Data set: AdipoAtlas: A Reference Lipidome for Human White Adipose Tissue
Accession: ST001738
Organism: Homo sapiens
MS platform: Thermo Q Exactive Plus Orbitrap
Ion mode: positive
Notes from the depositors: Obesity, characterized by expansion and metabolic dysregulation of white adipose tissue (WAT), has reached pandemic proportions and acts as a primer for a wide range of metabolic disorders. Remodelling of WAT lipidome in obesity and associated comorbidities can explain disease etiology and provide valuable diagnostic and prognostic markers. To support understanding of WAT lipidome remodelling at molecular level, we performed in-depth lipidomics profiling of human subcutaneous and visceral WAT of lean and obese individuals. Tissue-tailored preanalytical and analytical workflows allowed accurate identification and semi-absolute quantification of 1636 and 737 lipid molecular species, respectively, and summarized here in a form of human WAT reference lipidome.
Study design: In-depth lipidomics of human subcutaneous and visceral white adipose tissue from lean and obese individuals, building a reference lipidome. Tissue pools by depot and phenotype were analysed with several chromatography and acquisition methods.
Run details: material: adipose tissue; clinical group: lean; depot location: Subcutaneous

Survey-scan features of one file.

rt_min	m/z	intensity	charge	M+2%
19.28	141.000	7.8e6	-	-
19.29	215.089	2.1e6	-	-
19.32	144.982	7.4e6	-	-
19.34	799.678	2.1e7	1	16
19.34	815.652	9.0e6	1	-
19.34	844.738	1.4e7	1	-
19.37	146.980	3.7e6	-	-
19.38	214.085	2.2e6	-	-
19.40	141.000	7.6e6	-	-
19.42	158.027	2.4e7	-	-
19.43	141.000	7.1e6	-	-
19.43	215.089	2.2e6	-	-
19.43	214.085	2.1e6	-	-
19.44	920.770	1.2e7	1	-
19.44	848.770	2.7e6	1	-
19.45	827.700	3.6e6	-	-
19.47	141.000	6.6e6	-	-
19.47	215.089	2.2e6	-	-
19.48	825.694	2.3e7	1	-
19.48	841.668	9.0e6	1	-
19.48	946.785	4.9e6	1	31
19.48	521.456	2.9e6	-	-
19.48	824.751	2.6e6	1	-
19.48	549.488	2.0e6	-	-
19.49	146.980	3.2e6	-	-
19.50	100.076	3.6e6	-	-
19.52	823.748	1.6e7	-	-
19.52	103.956	1.9e6	-	-
19.53	158.027	2.3e7	1	-
19.55	141.000	7.5e6	-	-
19.55	215.089	2.3e6	-	-
19.55	214.085	2.1e6	-	-
19.59	822.745	7.8e7	-	-
19.59	859.758	5.6e6	-	-
19.60	100.076	4.3e6	-	-
19.60	102.128	8.8e7	-	-
19.61	858.754	9.1e6	-	-
19.62	820.707	2.2e6	1	-
19.66	102.128	8.9e7	-	-
19.66	100.076	4.4e6	-	-
